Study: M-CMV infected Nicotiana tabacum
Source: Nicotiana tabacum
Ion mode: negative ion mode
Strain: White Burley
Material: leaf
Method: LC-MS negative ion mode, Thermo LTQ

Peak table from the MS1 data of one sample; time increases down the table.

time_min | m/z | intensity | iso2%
1.08 | 206.2 | 1.2e3 | -
1.08 | 196.3 | 1.2e3 | -
1.08 | 368.8 | 1.1e3 | -
1.08 | 429.3 | 5.4e2 | -
1.08 | 270.1 | 4.8e2 | -
1.09 | 268.1 | 9.6e2 | -
1.10 | 228.1 | 1.0e3 | -
1.10 | 436.5 | 4.9e2 | -
1.11 | 373.2 | 2.2e3 | -
1.11 | 437.3 | 1.4e3 | -
1.11 | 419.2 | 1.3e3 | -
1.12 | 259.1 | 7.8e2 | -
1.12 | 246.9 | 2.0e3 | -
1.12 | 317.6 | 4.9e2 | -
1.13 | 503.3 | 1.2e3 | -
1.15 | 200.1 | 1.3e3 | -
1.15 | 292.2 | 4.9e2 | -
1.16 | 297.2 | 1.3e3 | -
1.17 | 330.1 | 4.0e3 | 14
1.17 | 404.1 | 2.7e3 | -
1.17 | 267.1 | 2.7e3 | -
1.17 | 313.0 | 1.7e3 | 18
1.17 | 303.0 | 1.5e3 | 16
1.17 | 234.3 | 8.2e2 | -
1.18 | 281.0 | 3.2e3 | -
1.18 | 437.1 | 2.3e3 | -
1.18 | 302.0 | 2.3e3 | -
1.18 | 173.1 | 2.2e3 | -
1.18 | 494.7 | 2.0e3 | -
1.18 | 317.9 | 1.9e3 | -
1.18 | 172.1 | 1.8e3 | -
1.18 | 445.2 | 1.3e3 | -
1.18 | 391.0 | 1.3e3 | -
1.18 | 217.0 | 1.3e3 | -
1.18 | 294.9 | 1.1e3 | -
1.18 | 346.3 | 8.9e2 | -
1.18 | 216.2 | 7.2e2 | -
1.18 | 542.9 | 7.2e2 | -
1.18 | 280.3 | 6.5e2 | -
1.18 | 413.2 | 6.4e2 | -
